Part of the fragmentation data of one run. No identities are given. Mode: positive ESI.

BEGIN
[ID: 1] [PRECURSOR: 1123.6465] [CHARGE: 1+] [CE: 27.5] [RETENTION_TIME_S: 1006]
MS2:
86.0971 ... 132,
91.9477 ... 239,
91.9540 ... 446,
146.9829 ... 152,
263.0974 ... 146,
466.9156 ... 152,
654.6165 ... 999,
778.6106 ... 795,
837.6803 ... 424
END

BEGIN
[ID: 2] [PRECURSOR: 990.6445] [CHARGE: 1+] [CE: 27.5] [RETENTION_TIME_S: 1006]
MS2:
86.0972 ... 170,
91.9484 ... 319,
91.9543 ... 291,
146.9820 ... 239,
183.0968 ... 159,
387.3924 ... 145,
654.6157 ... 999,
778.6052 ... 652,
837.6740 ... 365,
854.6028 ... 335
END

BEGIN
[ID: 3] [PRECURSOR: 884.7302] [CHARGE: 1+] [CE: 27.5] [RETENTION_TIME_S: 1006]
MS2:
63.9397 ... 326,
88.0583 ... 392,
91.9486 ... 999,
91.9549 ... 977,
578.7934 ... 450,
587.4691 ... 894,
751.0594 ... 532
END

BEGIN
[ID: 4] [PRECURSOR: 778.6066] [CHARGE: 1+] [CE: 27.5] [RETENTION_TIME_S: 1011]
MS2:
91.9475 ... 200,
91.9538 ... 400,
146.9821 ... 525,
184.0740 ... 239,
314.8757 ... 186,
434.7109 ... 154,
593.3246 ... 142,
593.4196 ... 165,
654.6195 ... 999,
778.6174 ... 183
END

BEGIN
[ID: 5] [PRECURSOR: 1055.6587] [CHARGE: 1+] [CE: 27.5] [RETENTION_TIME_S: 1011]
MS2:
86.0966 ... 146,
88.9695 ... 126,
91.9498 ... 487,
106.1123 ... 132,
146.9826 ... 167,
654.6164 ... 999,
778.6104 ... 927,
837.6786 ... 429
END

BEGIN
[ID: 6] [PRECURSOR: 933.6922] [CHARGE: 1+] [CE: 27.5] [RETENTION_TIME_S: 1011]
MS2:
91.9515 ... 999,
93.9242 ... 178,
173.2007 ... 215,
272.7228 ... 263,
360.7837 ... 215,
373.9523 ... 192,
646.7356 ... 229,
730.9115 ... 239,
761.3240 ... 196,
909.4938 ... 208
END

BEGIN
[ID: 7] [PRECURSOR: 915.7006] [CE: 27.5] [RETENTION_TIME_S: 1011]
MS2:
91.9524 ... 651,
200.9026 ... 163,
278.3452 ... 182,
317.2095 ... 212,
319.2257 ... 182,
548.1152 ... 162,
635.4650 ... 360,
741.8743 ... 187,
902.9698 ... 211,
915.7053 ... 999
END

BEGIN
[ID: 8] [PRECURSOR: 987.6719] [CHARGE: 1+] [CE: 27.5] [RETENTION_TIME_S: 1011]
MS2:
86.0969 ... 316,
91.9518 ... 547,
146.9821 ... 205,
187.2241 ... 119,
223.1651 ... 120,
333.1688 ... 119,
654.6207 ... 999,
778.6081 ... 772,
837.6802 ... 252,
967.3442 ... 128
END

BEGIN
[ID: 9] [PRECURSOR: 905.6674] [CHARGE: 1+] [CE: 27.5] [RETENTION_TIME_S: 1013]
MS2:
86.0967 ... 265,
91.9524 ... 54,
146.9822 ... 173,
184.0738 ... 35,
614.6284 ... 25,
654.6183 ... 999,
778.6114 ... 623,
837.6840 ... 143
END

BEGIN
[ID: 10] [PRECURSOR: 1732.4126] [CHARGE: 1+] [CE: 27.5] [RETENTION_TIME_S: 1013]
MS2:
146.9821 ... 107,
654.6176 ... 999,
655.6241 ... 406,
778.6090 ... 708,
779.6146 ... 349,
837.6807 ... 294,
838.6912 ... 93,
1047.7791 ... 89,
1201.3691 ... 81,
1709.9200 ... 105
END

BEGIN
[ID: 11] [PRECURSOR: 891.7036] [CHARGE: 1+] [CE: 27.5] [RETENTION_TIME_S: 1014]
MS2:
91.9509 ... 257,
126.9940 ... 64,
154.9321 ... 61,
184.0749 ... 179,
303.7970 ... 65,
319.2270 ... 100,
611.4706 ... 161,
613.4827 ... 76,
635.4634 ... 183,
891.7053 ... 999
END

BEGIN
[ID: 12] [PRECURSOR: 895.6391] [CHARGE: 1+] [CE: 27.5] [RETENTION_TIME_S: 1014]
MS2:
86.0967 ... 220,
91.9503 ... 228,
146.9826 ... 150,
184.0743 ... 880,
357.0907 ... 111,
654.6201 ... 999,
669.5964 ... 95,
778.6119 ... 735,
811.2351 ... 91,
837.6760 ... 163
END

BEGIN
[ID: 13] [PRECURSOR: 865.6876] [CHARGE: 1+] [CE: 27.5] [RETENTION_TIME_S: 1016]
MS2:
65.9542 ... 173,
66.9514 ... 163,
91.9520 ... 710,
865.6873 ... 999
END

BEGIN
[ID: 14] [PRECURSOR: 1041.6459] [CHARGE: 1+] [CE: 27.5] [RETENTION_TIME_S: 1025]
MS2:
86.0970 ... 162,
91.9536 ... 656,
107.1287 ... 136,
114.9900 ... 136,
116.9126 ... 131,
453.5534 ... 152,
654.6194 ... 999,
778.6140 ... 950,
837.6796 ... 252,
919.3049 ... 166
END

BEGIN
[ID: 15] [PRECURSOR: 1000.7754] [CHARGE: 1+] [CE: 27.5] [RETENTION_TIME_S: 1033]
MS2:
71.0858 ... 443,
80.9020 ... 269,
85.1015 ... 330,
91.9496 ... 999,
219.1751 ... 460,
365.1799 ... 336,
552.1807 ... 289,
583.5228 ... 285,
641.5889 ... 588,
796.6785 ... 330
END

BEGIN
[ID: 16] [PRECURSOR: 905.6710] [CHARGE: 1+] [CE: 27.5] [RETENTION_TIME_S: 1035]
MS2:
86.0968 ... 338,
91.9502 ... 258,
146.9825 ... 217,
151.1112 ... 115,
170.0544 ... 114,
184.0754 ... 163,
301.2155 ... 116,
654.6174 ... 999,
778.6099 ... 760,
837.6716 ... 176
END

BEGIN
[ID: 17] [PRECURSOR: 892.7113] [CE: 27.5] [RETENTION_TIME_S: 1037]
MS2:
86.0968 ... 361,
91.9486 ... 266,
91.9545 ... 177,
146.9824 ... 999,
184.0742 ... 173,
210.8309 ... 117,
572.6451 ... 105,
687.6296 ... 313,
709.6130 ... 562,
892.7131 ... 904
END

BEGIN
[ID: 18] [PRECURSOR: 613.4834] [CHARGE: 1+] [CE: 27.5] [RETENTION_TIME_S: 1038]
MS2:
91.9483 ... 868,
91.9542 ... 999,
137.0693 ... 546,
153.8673 ... 485,
277.2167 ... 583,
495.8093 ... 529
END

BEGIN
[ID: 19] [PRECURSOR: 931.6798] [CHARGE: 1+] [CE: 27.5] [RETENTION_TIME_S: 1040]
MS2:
65.9491 ... 394,
91.9484 ... 999,
91.9543 ... 895,
214.2536 ... 415,
235.7962 ... 467,
779.0154 ... 519,
931.6867 ... 682
END

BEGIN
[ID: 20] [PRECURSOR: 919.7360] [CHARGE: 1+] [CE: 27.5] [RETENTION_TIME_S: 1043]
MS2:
86.0969 ... 47,
91.9503 ... 168,
321.2414 ... 111,
330.2520 ... 50,
637.4896 ... 80,
639.4987 ... 254,
668.6304 ... 124,
783.3479 ... 53,
792.6254 ... 53,
919.7392 ... 999
END

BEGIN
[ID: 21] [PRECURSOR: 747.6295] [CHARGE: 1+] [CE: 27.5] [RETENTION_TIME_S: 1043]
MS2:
84.0503 ... 200,
91.9518 ... 797,
220.2734 ... 180,
233.1178 ... 999,
625.6407 ... 250
END

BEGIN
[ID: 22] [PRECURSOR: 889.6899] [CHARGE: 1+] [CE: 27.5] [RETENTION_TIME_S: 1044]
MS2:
64.0063 ... 115,
91.9482 ... 168,
91.9541 ... 281,
134.1167 ... 112,
167.1968 ... 109,
202.1734 ... 122,
317.2089 ... 198,
467.1740 ... 150,
473.6756 ... 146,
889.6891 ... 999
END

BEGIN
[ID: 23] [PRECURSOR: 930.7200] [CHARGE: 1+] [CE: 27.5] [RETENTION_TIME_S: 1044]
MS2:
81.0698 ... 184,
91.9523 ... 999,
184.0726 ... 502,
202.0229 ... 189,
311.3240 ... 186,
510.7047 ... 205,
833.4828 ... 230
END

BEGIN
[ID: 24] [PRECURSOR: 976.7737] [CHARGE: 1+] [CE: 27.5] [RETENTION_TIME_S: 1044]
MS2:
71.0857 ... 267,
91.9520 ... 999,
132.0162 ... 282,
168.0123 ... 324,
173.8338 ... 298,
617.5873 ... 655
END

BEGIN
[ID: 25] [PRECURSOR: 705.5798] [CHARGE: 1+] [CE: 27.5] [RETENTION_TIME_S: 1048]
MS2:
82.9023 ... 115,
91.9531 ... 519,
113.9095 ... 126,
190.7964 ... 132,
506.2577 ... 144,
705.5809 ... 999
END

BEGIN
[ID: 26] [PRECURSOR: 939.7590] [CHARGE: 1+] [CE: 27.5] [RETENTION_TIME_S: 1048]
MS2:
91.9487 ... 324,
91.9549 ... 194,
98.0992 ... 98,
184.0744 ... 173,
337.2359 ... 131,
436.9108 ... 104,
634.8646 ... 103,
641.5874 ... 127,
657.5010 ... 118,
939.7623 ... 999
END

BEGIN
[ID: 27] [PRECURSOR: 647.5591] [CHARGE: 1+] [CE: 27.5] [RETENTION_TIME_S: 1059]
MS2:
91.9486 ... 263,
236.7862 ... 116,
264.2681 ... 146,
291.3361 ... 115,
527.9264 ... 109,
535.4723 ... 118,
544.0777 ... 128,
647.5612 ... 999
END

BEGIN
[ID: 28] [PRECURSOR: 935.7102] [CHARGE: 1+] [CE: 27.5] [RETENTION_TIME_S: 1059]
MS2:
90.9965 ... 238,
91.9538 ... 999,
143.1482 ... 250,
317.8793 ... 313,
409.4633 ... 262,
429.3477 ... 305,
539.2195 ... 299,
709.3828 ... 259,
935.7212 ... 463
END

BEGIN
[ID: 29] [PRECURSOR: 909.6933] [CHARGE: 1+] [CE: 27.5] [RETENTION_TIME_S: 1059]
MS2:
91.9507 ... 344,
153.8131 ... 85,
184.0739 ... 999,
192.2211 ... 97,
239.1264 ... 94,
243.1974 ... 92,
247.7212 ... 97,
349.0170 ... 93
END

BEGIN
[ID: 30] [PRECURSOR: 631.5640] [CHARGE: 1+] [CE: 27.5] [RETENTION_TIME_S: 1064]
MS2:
91.9533 ... 233,
181.9542 ... 108,
187.2153 ... 84,
276.2807 ... 83,
631.5601 ... 999
END

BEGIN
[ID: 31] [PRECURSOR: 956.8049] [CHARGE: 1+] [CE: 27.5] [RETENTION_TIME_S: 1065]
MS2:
72.0090 ... 295,
90.1169 ... 303,
91.9485 ... 999,
91.9548 ... 881,
112.8811 ... 400,
157.0581 ... 373,
200.2046 ... 342,
256.7675 ... 353
END

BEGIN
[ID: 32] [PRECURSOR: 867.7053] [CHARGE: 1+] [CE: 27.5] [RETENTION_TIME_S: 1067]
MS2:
91.9543 ... 690,
162.8806 ... 356,
188.7898 ... 270,
326.7649 ... 336,
611.4611 ... 386,
630.1031 ... 310,
657.6851 ... 370,
664.0648 ... 384,
769.5634 ... 333,
867.6967 ... 999
END

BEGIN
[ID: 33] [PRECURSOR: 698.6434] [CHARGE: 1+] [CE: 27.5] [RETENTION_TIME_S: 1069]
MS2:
79.9182 ... 73,
89.9963 ... 72,
91.9536 ... 147,
124.8538 ... 87,
133.9496 ... 102,
289.1412 ... 86,
350.0103 ... 97,
698.6460 ... 999
END

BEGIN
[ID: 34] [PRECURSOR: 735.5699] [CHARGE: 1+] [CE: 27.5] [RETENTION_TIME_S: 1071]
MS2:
80.0438 ... 162,
85.8837 ... 142,
91.9505 ... 681,
143.8934 ... 172,
184.0746 ... 334,
201.1923 ... 145,
349.2149 ... 435,
367.2256 ... 999,
713.0972 ... 197,
735.5660 ... 678
END

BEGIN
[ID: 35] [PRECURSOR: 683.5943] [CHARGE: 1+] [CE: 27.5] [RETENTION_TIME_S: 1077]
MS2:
60.0449 ... 70,
75.9546 ... 63,
77.9933 ... 56,
91.9490 ... 205,
91.9553 ... 116,
134.0883 ... 59,
308.9500 ... 69,
400.4203 ... 73,
406.0155 ... 95,
683.5975 ... 999
END

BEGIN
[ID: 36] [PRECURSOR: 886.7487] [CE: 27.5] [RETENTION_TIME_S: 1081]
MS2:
91.9480 ... 648,
91.9533 ... 999,
122.9949 ... 370,
184.0741 ... 846,
240.9521 ... 360,
339.1938 ... 431,
589.7925 ... 364,
728.6468 ... 403,
766.9506 ... 378,
780.5565 ... 403
END

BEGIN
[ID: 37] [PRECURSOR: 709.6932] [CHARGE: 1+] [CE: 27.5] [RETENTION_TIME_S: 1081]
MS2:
59.0606 ... 317,
60.0560 ... 474,
84.8971 ... 219,
91.9537 ... 999,
214.8117 ... 305,
398.8977 ... 278,
517.1598 ... 299,
591.2487 ... 319,
683.2958 ... 305
END

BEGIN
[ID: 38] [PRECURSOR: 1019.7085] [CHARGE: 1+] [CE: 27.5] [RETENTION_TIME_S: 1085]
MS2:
73.9993 ... 215,
91.9507 ... 999,
315.1093 ... 239,
691.4721 ... 576,
693.7502 ... 279,
717.4877 ... 300,
1019.7041 ... 779
END

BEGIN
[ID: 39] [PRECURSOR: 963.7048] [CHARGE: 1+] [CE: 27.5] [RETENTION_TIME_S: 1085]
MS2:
91.9499 ... 422,
146.9819 ... 120,
317.1501 ... 111,
317.2090 ... 999,
341.2052 ... 166,
405.0301 ... 107,
557.2056 ... 137,
635.4600 ... 346,
902.5920 ... 117,
963.7124 ... 772
END

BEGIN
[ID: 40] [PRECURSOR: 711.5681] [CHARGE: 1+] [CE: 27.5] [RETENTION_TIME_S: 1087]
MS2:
79.0626 ... 86,
91.9517 ... 330,
125.0576 ... 76,
196.7695 ... 98,
224.1597 ... 91,
325.2156 ... 561,
327.2315 ... 473,
343.2252 ... 431,
363.6812 ... 107,
711.5704 ... 999
END

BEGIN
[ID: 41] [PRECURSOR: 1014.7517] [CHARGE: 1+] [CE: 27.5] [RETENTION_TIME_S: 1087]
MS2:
91.0542 ... 356,
91.9486 ... 999,
91.9549 ... 717,
93.0702 ... 398,
117.0703 ... 407,
184.0737 ... 728,
506.8023 ... 383,
774.0342 ... 416,
873.3998 ... 386,
878.7584 ... 387
END

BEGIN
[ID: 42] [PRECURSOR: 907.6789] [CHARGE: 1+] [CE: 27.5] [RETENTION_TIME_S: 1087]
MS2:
67.9468 ... 405,
91.9485 ... 999,
91.9546 ... 669,
103.1097 ... 376,
115.0698 ... 392,
165.1463 ... 377,
173.8023 ... 467,
184.0747 ... 410,
452.1578 ... 402,
834.2488 ... 552
END

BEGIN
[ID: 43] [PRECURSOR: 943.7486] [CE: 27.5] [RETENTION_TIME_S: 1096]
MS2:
79.0545 ... 532,
81.0702 ... 703,
91.0546 ... 445,
91.9485 ... 999,
91.9547 ... 704,
95.0859 ... 499,
119.0859 ... 509,
281.1706 ... 462,
366.7953 ... 424,
943.7421 ... 798
END

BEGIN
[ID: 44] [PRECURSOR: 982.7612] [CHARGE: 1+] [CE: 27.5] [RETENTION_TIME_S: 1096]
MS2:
91.9529 ... 999,
95.8814 ... 187,
100.9606 ... 208,
381.4002 ... 231,
583.8943 ... 243
END

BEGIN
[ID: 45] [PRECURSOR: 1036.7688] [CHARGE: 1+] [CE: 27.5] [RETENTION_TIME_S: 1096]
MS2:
91.9502 ... 356,
120.9668 ... 999,
402.2388 ... 545,
755.4877 ... 473
END

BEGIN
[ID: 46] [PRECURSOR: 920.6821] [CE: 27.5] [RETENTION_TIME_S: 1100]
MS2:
81.0702 ... 163,
91.9522 ... 707,
168.1997 ... 158,
240.9691 ... 220,
319.2256 ... 999,
320.2283 ... 416,
637.4771 ... 406,
638.4773 ... 502,
639.4882 ... 256,
640.4988 ... 446
END

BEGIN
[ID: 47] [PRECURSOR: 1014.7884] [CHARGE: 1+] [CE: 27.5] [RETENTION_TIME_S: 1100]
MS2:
75.0423 ... 62,
91.9524 ... 278,
158.9659 ... 63,
160.8300 ... 68,
184.0742 ... 81,
282.2805 ... 999,
310.3115 ... 432,
375.1089 ... 65,
580.9484 ... 64,
636.1877 ... 69
END

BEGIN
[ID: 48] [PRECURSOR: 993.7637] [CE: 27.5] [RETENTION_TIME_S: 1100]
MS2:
91.9538 ... 999,
93.0701 ... 314,
95.9273 ... 271,
117.0704 ... 294,
225.8464 ... 307,
282.0489 ... 303,
295.7678 ... 289,
400.1151 ... 290,
779.6606 ... 311,
927.6027 ... 333
END

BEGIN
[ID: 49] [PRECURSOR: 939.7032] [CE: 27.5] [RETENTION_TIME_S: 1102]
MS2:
91.9535 ... 193,
282.1850 ... 50,
317.2099 ... 999,
635.4631 ... 232,
645.4886 ... 127,
659.4641 ... 77,
823.3135 ... 57,
939.7078 ... 737
END

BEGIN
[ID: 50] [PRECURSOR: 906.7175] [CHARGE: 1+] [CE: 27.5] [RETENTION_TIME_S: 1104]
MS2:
81.0701 ... 379,
91.9494 ... 999,
107.9824 ... 281,
109.1014 ... 334,
184.0739 ... 997,
188.0660 ... 297,
226.9528 ... 472,
428.7192 ... 373
END

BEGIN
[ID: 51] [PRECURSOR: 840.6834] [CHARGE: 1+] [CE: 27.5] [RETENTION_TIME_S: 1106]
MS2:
75.1017 ... 330,
81.0702 ... 471,
91.9491 ... 513,
95.0864 ... 390,
163.8973 ... 303,
197.0816 ... 999,
258.0657 ... 343,
305.7939 ... 337,
399.2816 ... 341,
543.2147 ... 325
END

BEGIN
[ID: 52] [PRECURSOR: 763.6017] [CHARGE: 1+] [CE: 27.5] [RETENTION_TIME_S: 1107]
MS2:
56.7428 ... 643,
72.7292 ... 715,
74.7647 ... 718,
76.8023 ... 758,
81.0701 ... 839,
81.7913 ... 703,
95.0862 ... 999,
115.5575 ... 790,
413.6075 ... 825,
763.6017 ... 962
END

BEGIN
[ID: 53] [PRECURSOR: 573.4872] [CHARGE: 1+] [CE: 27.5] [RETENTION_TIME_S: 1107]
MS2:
57.0705 ... 552,
67.0264 ... 453,
81.0697 ... 604,
91.9484 ... 744,
91.9535 ... 999,
95.0859 ... 733,
210.2383 ... 504,
255.7507 ... 543
END

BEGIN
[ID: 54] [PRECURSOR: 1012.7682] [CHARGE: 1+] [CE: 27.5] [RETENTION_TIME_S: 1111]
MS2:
91.9478 ... 588,
91.9543 ... 804,
120.9666 ... 843,
184.0735 ... 370,
286.7360 ... 253,
402.2384 ... 999,
679.8403 ... 265,
961.5339 ... 286,
985.1344 ... 331
END

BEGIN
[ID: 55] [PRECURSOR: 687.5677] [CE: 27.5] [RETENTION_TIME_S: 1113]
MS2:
91.9480 ... 231,
91.9535 ... 283,
278.7585 ... 134,
301.2173 ... 171,
319.2250 ... 999,
541.8084 ... 142,
570.9948 ... 144
END

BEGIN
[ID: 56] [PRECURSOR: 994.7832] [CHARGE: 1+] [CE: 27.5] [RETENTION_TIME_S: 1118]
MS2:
91.9519 ... 790,
95.0865 ... 147,
98.0921 ... 143,
115.8748 ... 122,
184.0740 ... 999,
189.7924 ... 136,
338.1220 ... 156
END

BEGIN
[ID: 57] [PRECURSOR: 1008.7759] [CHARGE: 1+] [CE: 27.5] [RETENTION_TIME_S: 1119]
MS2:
74.1056 ... 202,
91.9527 ... 999,
170.1577 ... 206,
322.8170 ... 263,
1003.1220 ... 343
END

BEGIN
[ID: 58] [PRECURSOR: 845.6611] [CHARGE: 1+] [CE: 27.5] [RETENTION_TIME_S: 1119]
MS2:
91.9501 ... 730,
184.0741 ... 590,
278.1774 ... 155,
404.1413 ... 149,
565.4242 ... 275,
595.6694 ... 172,
845.6705 ... 999
END

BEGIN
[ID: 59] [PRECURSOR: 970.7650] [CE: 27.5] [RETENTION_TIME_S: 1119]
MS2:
70.0369 ... 267,
77.9449 ... 279,
79.0546 ... 330,
91.0545 ... 409,
91.9487 ... 999,
91.9549 ... 596,
240.1777 ... 315,
278.9453 ... 336,
637.8564 ... 398
END

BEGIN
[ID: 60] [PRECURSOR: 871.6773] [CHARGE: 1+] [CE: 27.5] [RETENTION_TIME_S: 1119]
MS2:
71.0857 ... 46,
81.0703 ... 44,
91.9533 ... 162,
95.0862 ... 83,
109.1016 ... 50,
184.0740 ... 999,
269.2395 ... 44,
301.6905 ... 50,
688.1342 ... 50,
868.2361 ... 58
END

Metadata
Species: Mus musculus
Acquired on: Thermo Q Exactive Orbitrap
Material: blood plasma
Treatment: dimethyl fumarate
Medium: control diet
Sample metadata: diet: ctrl
Study: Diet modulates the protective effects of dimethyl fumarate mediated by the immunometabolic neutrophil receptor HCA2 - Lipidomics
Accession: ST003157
